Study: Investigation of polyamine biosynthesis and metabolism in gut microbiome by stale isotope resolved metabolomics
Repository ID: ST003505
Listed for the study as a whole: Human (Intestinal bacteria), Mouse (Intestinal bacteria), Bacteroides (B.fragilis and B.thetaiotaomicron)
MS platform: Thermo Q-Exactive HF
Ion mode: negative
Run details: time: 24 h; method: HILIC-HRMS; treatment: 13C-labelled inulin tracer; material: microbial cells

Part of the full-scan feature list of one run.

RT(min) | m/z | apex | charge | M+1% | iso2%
1.95 | 91.0197 | 2.4e6 | 1 | 3 | 4
1.95 | 68.9935 | 2.3e6 | - | - | -
1.95 | 101.0584 | 2.3e6 | - | - | -
1.95 | 298.2360 | 1.3e6 | 1 | 22 | -
1.95 | 59.0118 | 9.9e5 | - | - | -
1.95 | 112.9832 | 3.6e5 | - | - | -
1.96 | 61.9862 | 3.9e6 | - | - | -
1.97 | 227.1990 | 4.3e6 | 1 | 16 | -
1.97 | 281.2460 | 2.5e6 | - | - | -
1.97 | 241.2147 | 2.0e6 | 1 | 15 | -
1.97 | 309.1679 | 1.7e6 | 1 | 16 | 2
1.97 | 271.2253 | 1.4e6 | - | - | -
1.97 | 269.1369 | 8.2e5 | 1 | 14 | -
1.97 | 248.0776 | 6.2e5 | 2 | 31 | -
1.97 | 297.2407 | 5.2e5 | - | - | -
1.97 | 299.2562 | 4.3e5 | - | - | -
1.97 | 326.2671 | 7.1e5 | - | - | -
1.99 | 165.0383 | 4.6e6 | - | - | -
1.99 | 199.1677 | 2.2e6 | 1 | 12 | -
1.99 | 68.9935 | 1.9e6 | - | - | -
1.99 | 115.0740 | 1.8e6 | - | - | -
1.99 | 205.1571 | 5.0e5 | - | - | -
1.99 | 282.2492 | 4.9e5 | - | - | -
1.99 | 212.0724 | 4.5e5 | - | - | -
2.03 | 91.0197 | 1.8e6 | 1 | 1 | -
2.04 | 239.0571 | 7.6e6 | - | - | -
2.04 | 165.0383 | 4.4e6 | 1 | 5 | -
2.04 | 65.0124 | 4.3e6 | 1 | 4 | -
2.04 | 253.1420 | 3.1e6 | 1 | 13 | -
2.04 | 171.1364 | 1.6e6 | 1 | 12 | -
2.04 | 223.0258 | 1.6e6 | - | - | -
2.04 | 157.1208 | 1.5e6 | 1 | 9 | -
2.04 | 375.2870 | 1.3e6 | 1 | 32 | -
2.04 | 240.0559 | 1.0e6 | 1 | 11 | -
2.04 | 59.0118 | 9.8e5 | - | - | -
2.04 | 121.0270 | 7.4e5 | - | - | -
2.04 | 209.1521 | 6.5e5 | 1 | 15 | -
2.04 | 373.2714 | 5.7e5 | - | - | -
2.04 | 342.2367 | 5.5e5 | 1 | 13 | -
2.04 | 285.2681 | 5.2e5 | - | - | -
2.04 | 166.0379 | 4.7e5 | - | - | -
2.04 | 211.1314 | 3.8e5 | - | - | -
2.04 | 476.2799 | 3.7e5 | - | - | -
2.04 | 237.6358 | 5.1e5 | 2 | 29 | -
2.04 | 85.0020 | 4.9e5 | - | - | -
2.04 | 104.0230 | 4.4e5 | - | - | -
2.06 | 241.0540 | 8.3e5 | - | - | -
2.06 | 650.3828 | 4.7e5 | 1 | 41 | -
2.06 | 236.0759 | 3.9e5 | - | - | -
2.06 | 418.2926 | 3.6e5 | - | - | -
2.07 | 560.8016 | 5.3e5 | 2 | 53 | -
2.08 | 65.0124 | 2.9e6 | - | - | -
2.08 | 277.1532 | 9.0e5 | 1 | 22 | -
2.08 | 61.9863 | 1.6e6 | - | - | -
2.09 | 143.1052 | 7.4e5 | - | - | -
2.10 | 243.1689 | 2.0e6 | 1 | 14 | -
2.10 | 383.2267 | 4.7e5 | - | - | -
2.10 | 242.1737 | 4.6e5 | - | - | -
2.10 | 226.0935 | 4.3e5 | 2 | 25 | -
2.10 | 327.1226 | 4.0e5 | 2 | 35 | -
2.10 | 314.2058 | 4.0e5 | - | - | -
2.13 | 229.1532 | 2.8e6 | 1 | 13 | 3
2.13 | 201.1219 | 2.0e6 | 1 | 11 | 12
2.13 | 259.1274 | 1.9e6 | 1 | 11 | 21
2.13 | 187.1062 | 1.9e6 | 1 | 11 | 7
2.13 | 217.1168 | 1.7e6 | 1 | 12 | 5
2.13 | 231.1325 | 1.4e6 | 1 | 12 | 9
2.13 | 227.1012 | 1.4e6 | 1 | 11 | -
2.13 | 277.0838 | 1.1e6 | 1 | 18 | 5
2.13 | 199.0699 | 9.1e5 | 1 | 9 | -
2.13 | 244.1277 | 8.9e5 | 1 | 11 | -
2.13 | 241.1168 | 8.4e5 | 1 | 16 | 5
2.13 | 149.0583 | 8.1e5 | 1 | 10 | -
2.13 | 258.1434 | 7.2e5 | 1 | 15 | -
2.13 | 129.0533 | 7.2e5 | 1 | 8 | -
2.13 | 131.0689 | 6.8e5 | - | - | -
2.13 | 215.1376 | 6.6e5 | 1 | 12 | -
2.13 | 330.2005 | 6.6e5 | 1 | 18 | 10
2.13 | 245.1118 | 6.4e5 | 1 | 14 | 46
2.13 | 227.1376 | 5.7e5 | 1 | 15 | -
2.13 | 208.0534 | 5.3e5 | - | - | -
2.13 | 286.1747 | 5.0e5 | 1 | 20 | -
2.13 | 263.1376 | 4.8e5 | - | - | -
2.13 | 288.1540 | 4.6e5 | 1 | 17 | -
2.13 | 345.1748 | 4.5e5 | 1 | 22 | -
2.13 | 225.0855 | 4.3e5 | - | - | -
2.13 | 129.0896 | 4.2e5 | - | - | -
2.13 | 173.0906 | 4.0e5 | - | - | -
2.13 | 316.1849 | 3.9e5 | 1 | 19 | -
2.13 | 329.1800 | 3.8e5 | - | - | -
2.13 | 343.1956 | 3.6e5 | 1 | 21 | -
2.14 | 202.0695 | 5.1e5 | 1 | 11 | -
2.14 | 300.1901 | 4.5e5 | 1 | 18 | 12
2.15 | 91.0197 | 2.1e6 | - | - | -
2.15 | 101.0584 | 4.7e6 | 1 | 6 | 2
2.15 | 87.0428 | 2.8e6 | 1 | 6 | -
2.15 | 128.0328 | 1.6e6 | - | - | -
2.15 | 115.0740 | 1.5e6 | - | - | -
2.15 | 68.9936 | 8.1e5 | - | - | -
2.17 | 59.0118 | 7.1e5 | - | - | -
2.17 | 87.0428 | 3.5e6 | - | - | -
2.17 | 91.0197 | 2.7e6 | - | - | -
2.17 | 61.9862 | 1.9e6 | - | - | -
2.17 | 115.0740 | 1.5e6 | - | - | -
2.17 | 84.0068 | 8.5e5 | - | - | -
2.17 | 93.0322 | 5.3e5 | - | - | -
2.18 | 165.0383 | 2.9e6 | - | - | -
2.21 | 101.0584 | 3.8e6 | - | - | -
2.21 | 165.0383 | 2.9e6 | 1 | 5 | -
2.21 | 62.9952 | 1.0e6 | - | - | -
2.21 | 84.0068 | 9.8e5 | - | - | -
2.21 | 100.9832 | 8.9e5 | - | - | -
2.21 | 59.0118 | 7.2e5 | - | - | -
2.21 | 89.0495 | 6.0e5 | - | - | -
2.21 | 68.9935 | 9.9e5 | - | - | -
2.22 | 132.0099 | 5.4e5 | - | - | -
2.23 | 128.0328 | 6.8e6 | - | - | -
2.24 | 212.0327 | 5.9e5 | 1 | 13 | -
2.24 | 87.0428 | 3.1e6 | - | - | -
2.24 | 73.0273 | 2.0e6 | - | - | -
2.24 | 115.0740 | 1.5e6 | - | - | -
2.24 | 68.9935 | 1.1e6 | - | - | -
2.24 | 59.0118 | 7.6e5 | - | - | -
2.26 | 62.9952 | 8.4e5 | - | - | -
2.27 | 143.1052 | 4.9e5 | - | - | -
2.28 | 61.9862 | 3.2e6 | - | - | -
2.28 | 65.0123 | 1.2e6 | - | - | -
2.28 | 75.0339 | 6.9e5 | - | - | -
2.28 | 100.9832 | 5.2e5 | - | - | -
2.30 | 65.0124 | 1.0e6 | - | - | -
2.31 | 59.0118 | 5.8e5 | - | - | -
2.31 | 101.0584 | 1.8e6 | - | - | -
2.31 | 75.0339 | 5.5e5 | - | - | -
2.32 | 132.0099 | 2.1e6 | - | - | -
2.32 | 115.0740 | 1.9e6 | - | - | -
2.32 | 73.0272 | 1.6e6 | - | - | -
2.32 | 129.0362 | 6.1e5 | 1 | 11 | 10
2.32 | 189.0571 | 3.6e5 | - | - | -
2.32 | 89.0221 | 5.7e5 | - | - | -
2.35 | 91.0197 | 6.1e6 | 1 | 2 | 2
2.35 | 65.0124 | 2.1e6 | - | - | -
2.35 | 68.9935 | 1.9e6 | - | - | -
2.35 | 89.0220 | 1.9e6 | - | - | -
2.35 | 100.9832 | 1.5e6 | - | - | -
2.35 | 93.0322 | 9.8e5 | 1 | 8 | -
2.35 | 75.0065 | 6.8e5 | - | - | -
2.36 | 61.9862 | 5.5e6 | 1 | 1 | -
2.36 | 101.0584 | 3.6e6 | - | - | -
2.36 | 190.0605 | 3.1e6 | 1 | 9 | -
2.36 | 73.0273 | 2.9e6 | 1 | 7 | -
2.36 | 61.9943 | 2.4e6 | - | - | -
2.36 | 87.0428 | 2.0e6 | - | - | -
2.36 | 188.0538 | 1.9e6 | - | - | -
2.36 | 59.0118 | 1.6e6 | 1 | 5 | -
2.36 | 171.1364 | 1.2e6 | - | - | -
2.36 | 75.0339 | 1.1e6 | - | - | -
2.36 | 121.0270 | 1.1e6 | 1 | 10 | -
2.36 | 84.0068 | 9.9e5 | 1 | 2 | -
2.36 | 166.0517 | 7.4e5 | - | - | -
2.36 | 143.1052 | 7.0e5 | - | - | -
2.36 | 96.9672 | 5.6e5 | - | - | -
2.36 | 315.0550 | 4.4e5 | - | - | -
2.36 | 74.9885 | 3.8e5 | - | - | -
2.36 | 160.0048 | 3.8e5 | - | - | -
2.39 | 132.0099 | 1.6e6 | - | - | -
2.39 | 61.9946 | 1.0e6 | - | - | -
2.39 | 75.0339 | 4.2e5 | - | - | -
2.40 | 128.0328 | 4.9e6 | - | - | -
2.40 | 61.9862 | 3.1e6 | - | - | -
2.40 | 89.0221 | 2.2e6 | - | - | -
2.40 | 101.0584 | 2.0e6 | - | - | -
2.40 | 87.0428 | 8.0e5 | - | - | -
2.41 | 146.0433 | 6.2e5 | - | - | -
2.41 | 89.0221 | 1.4e6 | - | - | -
2.44 | 128.0328 | 4.6e6 | - | - | -
2.44 | 298.0434 | 4.6e5 | - | - | -
2.44 | 165.0383 | 1.7e6 | - | - | -
2.44 | 115.0740 | 1.6e6 | - | - | -
2.44 | 143.1052 | 6.0e5 | 1 | 12 | -
2.45 | 132.0101 | 8.7e5 | - | - | -
2.47 | 61.9862 | 3.7e6 | - | - | -
2.47 | 89.0221 | 1.7e6 | - | - | -
2.47 | 65.0124 | 1.6e6 | - | - | -
2.47 | 59.0118 | 1.2e6 | - | - | -
2.50 | 89.0221 | 1.5e6 | - | - | -
2.50 | 65.0124 | 1.4e6 | - | - | -
2.52 | 128.0328 | 1.9e6 | - | - | -
2.52 | 68.9935 | 1.2e6 | - | - | -
2.52 | 61.9944 | 9.9e5 | - | - | -
2.52 | 164.0691 | 6.6e5 | - | - | -
2.54 | 61.9862 | 4.3e6 | - | - | -
2.54 | 68.9935 | 1.6e6 | - | - | -
2.54 | 130.0848 | 1.0e6 | - | - | -
2.55 | 59.0118 | 1.3e6 | - | - | -
2.55 | 61.9862 | 5.8e6 | - | - | -
2.55 | 91.0197 | 5.8e6 | - | - | -
2.55 | 101.0584 | 3.2e6 | - | - | -
2.55 | 115.0740 | 1.9e6 | - | - | -
2.55 | 65.0124 | 1.8e6 | - | - | -
2.55 | 87.0428 | 1.3e6 | - | - | -
